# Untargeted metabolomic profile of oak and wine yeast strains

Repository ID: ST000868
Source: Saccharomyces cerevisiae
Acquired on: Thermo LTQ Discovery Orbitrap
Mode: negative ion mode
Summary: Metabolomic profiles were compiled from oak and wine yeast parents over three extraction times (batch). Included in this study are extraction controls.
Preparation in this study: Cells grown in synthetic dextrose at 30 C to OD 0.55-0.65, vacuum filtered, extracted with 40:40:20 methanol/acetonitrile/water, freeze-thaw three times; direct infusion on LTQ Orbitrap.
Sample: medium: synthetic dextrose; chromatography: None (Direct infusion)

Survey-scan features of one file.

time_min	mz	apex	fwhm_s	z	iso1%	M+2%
0.04	326.550	2.0e5	4	-	-	-
0.05	655.158	4.0e5	3	-	-	-
0.05	655.115	3.2e5	2	-	-	-
0.05	163.814	9.5e4	4	-	-	-
0.05	72.785	6.1e4	2	-	-	-
0.05	163.784	5.6e4	2	-	-	-
0.05	163.827	4.5e4	7	-	-	-
0.06	654.947	9.9e4	4	-	-	-
0.06	163.843	8.9e4	5	-	-	-
0.06	163.822	5.2e4	4	-	-	-
0.06	72.792	4.3e4	2	-	-	-
0.06	72.796	4.1e4	3	-	-	-
0.06	163.780	3.8e4	3	-	-	-
0.07	655.417	3.7e5	4	-	-	-
0.07	163.863	8.9e4	3	-	-	-
0.07	163.836	8.3e4	5	-	-	-
0.07	72.825	7.1e4	2	-	-	-
0.07	72.813	6.8e4	3	-	-	-
0.07	163.801	5.3e4	2	-	-	-
0.08	96.960	4.2e6	1	-	-	-
0.09	655.088	1.0e5	3	-	-	-
0.09	338.989	9.4e4	3	-	-	-
0.09	216.919	5.7e4	3	-	-	-
0.09	216.897	4.7e4	4	-	-	-
0.10	655.798	5.0e5	2	-	-	-
0.10	655.710	4.4e5	5	-	-	-
0.10	163.930	8.5e4	4	-	-	-
0.10	269.212	2.6e4	3	-	-	-
0.10	655.522	2.8e5	4	-	-	-
0.10	314.864	1.5e5	5	-	-	-
0.10	259.022	6.7e4	13	-	-	-
0.10	72.858	5.6e4	11	-	-	-
0.11	96.970	4.1e5	4	-	-	-
0.11	677.497	6.7e4	5	-	-	-
0.11	299.259	5.0e4	7	-	-	-
0.11	218.905	4.7e4	6	-	-	-
0.11	421.226	4.5e4	5	-	-	-
0.11	164.018	3.5e4	6	-	-	-
0.12	59.014	1.6e5	16	-	-	-
0.12	164.023	5.4e4	6	-	-	-
0.12	332.848	5.3e4	4	-	-	-
0.12	81.953	4.8e4	8	-	-	-
0.12	163.995	4.3e4	2	-	-	-
0.12	297.153	4.2e4	9	-	-	-
0.12	72.903	3.1e4	4	-	-	-
0.13	655.940	3.7e5	5	-	-	-
0.13	171.139	1.9e5	6	-	-	-
0.13	281.248	1.3e5	7	-	-	-
0.13	163.972	1.1e5	2	-	-	-
0.13	655.258	8.9e4	5	-	-	-
0.13	164.005	6.6e4	3	-	-	-
0.13	292.894	5.7e4	3	-	-	-
0.13	72.872	5.1e4	4	-	-	-
0.13	656.335	4.5e4	3	-	-	-
0.13	72.898	2.9e4	5	-	-	-
0.14	655.739	4.0e5	7	-	-	-
0.14	98.965	9.8e4	8	-	-	-
0.14	655.102	5.8e4	4	-	-	-
0.14	339.200	4.4e4	3	-	-	-
0.14	81.642	2.5e4	8	-	-	-
0.14	79.958	1.2e6	7	-	-	-
0.14	98.956	5.3e5	8	-	-	-
0.14	655.847	4.0e5	6	-	-	-
0.14	655.876	3.7e5	6	-	-	-
0.14	330.850	3.2e5	5	-	-	-
0.14	656.161	1.5e5	5	-	-	-
0.14	466.773	1.0e5	6	-	-	-
0.14	163.989	8.2e4	13	-	-	-
0.14	656.240	8.0e4	4	-	-	-
0.14	271.228	8.0e4	8	-	-	-
0.14	265.148	4.9e4	6	-	-	-
0.15	96.960	1.3e7	5	-	-	-
0.15	194.928	2.9e6	6	-	-	-
0.15	232.883	2.5e6	8	-	-	-
0.15	227.202	1.8e6	8	1	13	-
0.15	255.233	5.8e5	13	-	-	-
0.15	89.025	5.1e5	13	-	-	-
0.15	368.807	4.7e5	7	-	-	-
0.15	216.909	4.7e5	7	-	-	-
0.15	196.923	2.5e5	7	-	-	-
0.15	253.217	1.4e5	7	-	-	-
0.15	311.168	1.2e5	7	-	-	-
0.15	370.803	1.1e5	7	-	-	-
0.15	102.056	1.0e5	11	-	-	-
0.15	87.009	9.8e4	15	-	-	-
0.15	163.910	9.6e4	10	-	-	-
0.15	199.170	9.2e4	6	-	-	-
0.15	325.184	8.1e4	8	-	-	-
0.15	131.035	5.7e4	16	-	-	-
0.15	488.755	5.6e4	6	-	-	-
0.15	215.033	5.5e4	5	-	-	-
0.15	428.817	5.4e4	4	-	-	-
0.15	178.963	4.3e4	6	-	-	-
0.15	236.057	2.2e4	3	-	-	-
0.16	71.014	2.2e5	17	-	-	-
0.16	352.833	1.8e5	6	-	-	-
0.16	91.040	1.7e5	8	-	-	-
0.16	234.878	1.3e5	9	-	-	-
0.16	234.883	1.1e5	7	-	-	-
0.16	97.960	7.9e4	8	-	-	-
0.16	72.884	4.3e4	2	-	-	-
0.16	195.927	3.8e4	4	-	-	-
0.16	233.883	3.4e4	5	-	-	-
0.17	326.558	2.1e5	6	-	-	-
0.17	163.980	1.2e5	10	-	-	-
0.17	504.729	1.1e5	7	-	-	-
0.17	163.959	1.1e5	10	-	-	-
0.17	163.937	8.4e4	3	-	-	-
0.17	72.873	7.3e4	10	-	-	-
0.17	72.881	5.8e4	34	-	-	-
0.17	174.088	5.8e4	14	-	-	-
0.17	506.726	4.2e4	4	-	-	-
0.18	655.433	3.6e5	2	-	-	-
0.18	655.379	3.4e5	2	-	-	-
0.18	655.227	1.0e5	3	-	-	-
0.18	163.870	9.5e4	4	-	-	-
0.18	72.830	8.5e4	3	-	-	-
0.18	72.849	5.6e4	13	-	-	-
0.18	72.814	5.4e4	6	-	-	-
0.18	72.820	4.0e4	6	-	-	-
0.18	390.790	3.7e4	5	-	-	-
0.18	72.815	3.0e4	4	-	-	-
0.19	495.042	2.1e5	12	-	-	-
0.19	119.035	1.7e5	13	-	-	-
0.19	450.902	1.5e5	9	-	-	-
0.19	78.959	1.4e5	8	-	-	-
0.19	326.546	1.3e5	3	-	-	-
0.19	163.905	8.4e4	6	-	-	-
0.19	656.604	5.1e4	3	-	-	-
0.19	254.865	4.3e4	7	-	-	-
0.19	130.088	3.2e4	6	-	-	-
0.19	157.124	2.8e4	6	-	-	-
0.20	194.937	5.7e5	7	-	-	-
0.20	655.666	3.6e5	4	-	-	-
0.20	143.035	1.4e5	16	-	-	-
0.20	163.922	1.0e5	12	-	-	-
0.20	404.044	3.0e4	3	-	-	-
0.21	96.960	9.3e6	6	-	-	-
0.21	72.863	7.8e4	5	-	-	-
0.22	655.534	2.7e5	4	-	-	-
0.22	314.979	2.1e5	12	-	-	-
0.22	326.568	1.9e5	3	-	-	-
0.22	206.937	1.0e5	8	-	-	-
0.22	306.076	8.4e4	12	-	-	-
0.22	338.988	7.6e4	7	-	-	-
0.22	406.762	4.8e4	6	-	-	-
0.22	485.934	4.8e4	4	-	-	-
0.22	163.846	4.7e4	5	-	-	-
0.22	163.878	4.6e4	5	-	-	-
0.22	163.827	3.7e4	3	-	-	-
0.22	289.033	3.3e4	3	-	-	-
0.22	277.023	5.1e5	6	1	8	-
0.22	656.026	3.7e5	2	-	-	-
0.22	232.893	3.1e5	9	-	-	-
0.22	78.959	1.3e5	4	-	-	-
0.22	270.839	1.2e5	7	-	-	-
0.22	72.874	6.5e4	14	-	-	-
0.22	163.982	6.5e4	8	-	-	-
0.22	164.012	6.2e4	13	-	-	-
0.22	180.060	5.0e4	14	-	-	-
0.22	216.919	4.5e4	8	-	-	-
0.22	164.072	3.5e4	5	-	-	-
0.23	655.947	3.3e5	4	-	-	-
0.23	224.948	1.4e5	9	-	-	-
0.23	132.030	6.4e4	10	-	-	-
0.23	72.902	5.1e4	15	-	-	-
0.23	72.915	3.7e4	12	-	-	-
0.23	405.009	2.4e4	4	-	-	-
0.24	655.415	2.5e5	6	-	-	-
0.24	254.958	8.6e4	10	-	-	-
0.24	163.885	7.6e4	5	-	-	-
0.24	232.902	6.0e4	9	-	-	-
0.24	308.795	4.3e4	6	-	-	-
0.24	215.033	3.3e4	2	-	-	-
0.24	782.849	2.6e4	4	-	-	-
0.25	277.033	4.6e5	7	1	7	-
0.25	655.572	3.6e5	2	-	-	-
0.25	146.046	2.9e5	13	-	-	-
0.25	655.764	2.7e5	3	-	-	-
0.25	134.916	1.8e5	13	-	-	-
0.25	194.947	9.8e4	13	-	-	-
0.25	325.125	8.9e4	5	-	-	-
0.25	293.180	4.9e4	11	-	-	-
0.25	72.826	4.2e4	3	-	-	-
0.25	532.997	3.3e4	6	-	-	-
0.26	179.056	6.0e5	15	-	-	-
0.26	145.062	2.3e5	10	-	-	-
0.26	163.984	8.3e4	5	-	-	-
0.26	359.119	2.6e5	7	1	19	-
0.26	656.160	2.5e5	2	-	-	-
0.26	656.274	2.3e5	2	-	-	-
0.26	72.889	6.3e4	11	-	-	-
0.26	164.019	6.2e4	5	-	-	-
0.26	72.908	6.1e4	5	-	-	-
0.26	72.916	5.2e4	11	-	-	-
0.26	270.849	4.7e4	6	-	-	-
0.26	334.925	4.3e4	4	-	-	-
0.26	308.198	2.8e4	4	-	-	-
0.27	655.863	3.3e5	6	-	-	-
0.27	156.991	1.0e5	9	-	-	-
0.27	314.988	8.3e4	8	-	-	-
0.27	163.996	7.7e4	3	-	-	-
0.27	158.970	7.7e4	7	-	-	-
0.27	72.894	7.6e4	3	-	-	-
0.27	163.945	7.3e4	11	-	-	-
0.27	163.965	6.3e4	6	-	-	-
0.27	397.075	6.1e4	10	-	-	-
0.27	163.977	4.8e4	7	-	-	-
0.27	376.944	4.1e4	6	-	-	-
0.27	326.109	3.2e4	3	-	-	-
0.28	655.791	4.6e5	4	-	-	-
0.28	326.569	1.9e5	3	-	-	-
0.28	163.965	1.1e5	7	-	-	-
0.28	72.863	8.5e4	3	-	-	-
0.28	164.009	8.1e4	12	-	-	-
0.28	655.250	4.5e4	3	-	-	-
0.28	571.019	3.2e4	3	-	-	-
0.29	168.991	1.1e5	10	-	-	-
0.29	352.935	1.1e5	8	-	-	-
0.29	366.108	9.5e4	7	-	-	-
0.29	163.909	7.3e4	4	-	-	-
0.29	184.002	6.4e4	8	-	-	-
0.29	72.836	6.1e4	5	-	-	-
0.29	232.929	5.8e4	6	-	-	-
0.29	206.947	4.0e4	6	-	-	-
0.29	307.084	3.1e4	8	-	-	-
0.29	183.018	2.9e4	5	-	-	-
0.30	367.105	3.5e5	8	1	15	-
0.30	59.050	1.7e5	7	-	-	-
0.30	217.012	8.5e4	9	-	-	-
0.30	163.962	8.0e4	7	-	-	-
0.30	656.485	8.0e4	4	-	-	-
0.30	131.083	7.9e4	18	-	-	-
0.30	679.564	6.0e4	3	-	-	-
0.30	195.717	5.5e4	3	-	-	-
0.30	244.893	4.8e4	10	-	-	-
0.30	655.294	4.4e4	4	-	-	-
0.30	196.523	2.2e4	7	-	-	-
0.30	72.891	6.3e4	12	-	-	-
0.30	72.911	5.6e4	10	-	-	-
0.30	195.708	5.4e4	11	-	-	-
0.30	118.051	2.6e4	2	-	-	-
0.31	164.052	1.3e5	4	-	-	-
0.31	72.913	7.8e4	3	-	-	-
0.31	164.065	7.4e4	8	-	-	-
0.31	164.032	7.1e4	12	-	-	-
0.31	72.906	5.2e4	10	-	-	-
0.31	72.934	4.3e4	4	-	-	-
0.31	164.093	4.0e4	5	-	-	-
0.31	97.030	3.6e4	2	-	-	-
0.31	72.943	2.4e4	6	-	-	-
0.32	173.105	7.6e4	9	-	-	-
0.32	164.028	7.4e4	7	-	-	-
0.32	163.999	7.3e4	11	-	-	-
0.32	72.898	6.1e4	6	-	-	-
0.32	190.883	4.9e4	7	-	-	-
0.32	211.060	4.5e4	14	-	-	-
0.32	72.937	4.3e4	5	-	-	-
0.32	164.115	3.4e4	8	-	-	-
0.32	137.028	2.2e4	4	-	-	-
0.33	656.062	5.1e5	3	-	-	-
0.33	159.007	1.7e5	12	-	-	-
0.33	157.064	1.5e5	14	-	-	-
0.33	164.023	6.7e4	3	-	-	-
0.33	160.949	6.4e4	12	-	-	-
0.33	72.898	4.8e4	7	-	-	-
0.33	261.001	3.7e4	5	-	-	-
0.34	655.908	3.3e5	4	-	-	-
0.34	656.442	2.5e5	5	-	-	-
0.34	326.574	2.2e5	4	-	-	-
0.34	164.083	1.0e5	4	-	-	-
0.34	656.600	9.0e4	6	-	-	-
0.34	164.040	8.5e4	2	-	-	-
0.34	164.072	8.5e4	7	-	-	-
0.34	656.679	8.3e4	5	-	-	-
0.34	164.005	7.8e4	9	-	-	-
0.34	72.904	6.8e4	7	-	-	-
0.34	72.921	6.6e4	8	-	-	-
0.34	336.817	6.4e4	12	-	-	-
0.34	164.088	6.4e4	6	-	-	-
0.34	196.962	5.9e4	8	-	-	-
0.34	164.130	5.3e4	5	-	-	-
0.34	72.925	5.2e4	6	-	-	-
0.34	72.931	4.9e4	7	-	-	-
0.34	134.926	4.2e4	4	-	-	-
0.34	72.930	4.1e4	9	-	-	-
0.34	72.945	2.9e4	5	-	-	-
0.34	163.989	9.6e4	3	-	-	-
0.34	655.485	8.3e4	4	-	-	-
0.34	326.589	6.7e4	2	-	-	-
0.34	272.828	5.0e4	8	-	-	-
0.34	485.949	4.5e4	6	-	-	-
0.34	263.150	2.9e4	2	-	-	-
0.34	254.968	2.6e4	3	-	-	-
0.35	656.175	4.3e5	4	-	-	-
0.35	656.216	3.9e5	3	-	-	-
0.35	164.045	1.7e5	2	-	-	-
0.35	115.017	1.2e5	10	-	-	-
0.35	72.909	8.4e4	5	-	-	-
0.35	72.907	7.9e4	3	-	-	-
0.35	72.918	6.6e4	9	-	-	-
0.35	164.099	5.6e4	5	-	-	-
0.35	73.030	5.5e4	21	-	-	-
0.35	272.837	5.4e4	11	-	-	-
0.35	72.923	5.4e4	7	-	-	-
0.35	72.932	5.0e4	4	-	-	-
0.35	699.766	4.6e4	6	-	-	-
0.35	164.076	4.3e4	8	-	-	-
0.35	234.882	3.5e4	5	-	-	-
0.35	81.643	2.9e4	3	-	-	-
0.36	656.046	5.5e5	2	-	-	-
0.36	236.861	2.2e5	10	-	-	-
0.36	656.307	2.0e5	4	-	-	-
0.36	198.905	1.1e5	11	-	-	-
0.36	164.036	8.1e4	8	-	-	-
0.36	72.896	6.5e4	13	-	-	-
0.36	164.087	4.1e4	4	-	-	-
0.36	182.931	3.4e4	9	-	-	-
0.37	656.103	4.7e5	8	-	-	-
0.37	164.014	1.2e5	7	-	-	-
0.37	326.557	9.2e4	6	-	-	-
0.37	163.984	6.7e4	4	-	-	-
0.37	164.000	6.4e4	3	-	-	-
0.37	72.905	5.9e4	13	-	-	-
0.37	164.095	5.1e4	4	-	-	-
0.37	164.076	3.8e4	4	-	-	-
0.37	72.939	3.0e4	4	-	-	-
0.38	656.118	3.6e5	2	-	-	-
0.38	326.569	2.1e5	3	-	-	-
0.38	164.019	9.1e4	4	-	-	-
0.38	154.916	5.0e4	9	-	-	-
0.38	72.927	3.2e4	9	-	-	-
0.38	72.949	2.2e4	3	-	-	-
0.39	655.836	4.2e5	7	-	-	-
0.39	655.870	2.6e5	7	-	-	-
0.39	163.968	9.3e4	4	-	-	-
0.39	72.871	8.1e4	9	-	-	-
0.39	72.873	7.9e4	10	-	-	-
0.39	238.859	6.5e4	6	-	-	-
0.39	72.867	5.2e4	13	-	-	-
0.39	195.717	4.5e4	6	-	-	-
0.39	655.975	3.1e5	3	-	-	-
0.39	59.014	6.5e4	6	-	-	-
0.39	116.960	6.0e4	8	-	-	-
0.39	164.106	4.2e4	5	-	-	-
0.39	180.989	3.0e4	4	-	-	-
0.40	656.017	4.4e5	6	-	-	-
0.40	655.591	1.6e5	3	-	-	-
0.40	655.625	1.6e5	2	-	-	-
0.40	163.946	8.4e4	5	-	-	-
0.40	104.044	5.0e4	9	-	-	-
0.40	236.057	3.5e4	3	-	-	-
0.40	72.850	3.5e4	4	-	-	-
0.41	655.801	2.9e5	4	-	-	-
0.41	326.580	2.1e5	4	-	-	-
0.41	220.887	9.9e4	11	-	-	-
0.41	72.858	6.1e4	5	-	-	-
0.42	163.941	9.0e4	3	-	-	-
0.42	72.889	6.6e4	15	-	-	-
0.42	163.937	5.5e4	6	-	-	-
0.43	655.499	1.1e5	6	-	-	-
0.43	326.537	4.1e4	5	-	-	-
0.43	699.737	3.8e4	4	-	-	-
0.43	357.011	3.2e4	3	-	-	-
0.43	655.325	4.2e5	4	-	-	-
0.43	655.264	2.8e5	4	-	-	-
0.43	655.538	2.4e5	5	-	-	-
0.43	655.515	1.9e5	8	-	-	-
0.43	655.068	1.4e5	3	-	-	-
0.43	72.821	7.8e4	2	-	-	-
0.43	163.811	7.0e4	2	-	-	-
0.43	163.870	6.8e4	3	-	-	-
0.43	485.929	4.1e4	4	-	-	-
0.43	72.816	4.1e4	4	-	-	-
0.43	163.821	3.8e4	4	-	-	-
0.43	72.843	3.1e4	6	-	-	-
0.44	655.406	5.6e5	3	-	-	-
0.44	655.614	2.4e5	2	-	-	-
0.44	655.213	1.5e5	4	3	179	-
0.44	163.859	1.1e5	2	-	-	-
0.44	163.853	8.4e4	3	-	-	-
0.44	163.897	6.4e4	10	-	-	-
0.44	163.877	5.5e4	4	-	-	-
0.44	72.825	5.4e4	2	-	-	-
0.44	163.902	4.4e4	6	-	-	-
0.44	72.848	3.6e4	10	-	-	-
0.44	72.832	3.4e4	3	-	-	-
0.45	655.562	2.2e5	5	-	-	-
0.45	655.390	8.8e4	4	-	-	-
0.45	72.852	5.8e4	7	-	-	-
0.45	163.915	5.2e4	8	-	-	-
0.45	72.844	4.4e4	3	-	-	-
0.46	326.593	1.9e5	5	-	-	-
0.46	655.640	1.7e5	4	-	-	-
0.46	655.479	1.5e5	3	-	-	-
0.46	163.956	7.9e4	9	-	-	-
0.46	163.932	6.9e4	18	-	-	-
0.46	72.843	5.8e4	14	-	-	-
0.46	395.247	3.7e4	8	-	-	-
0.47	326.585	2.2e5	3	-	-	-
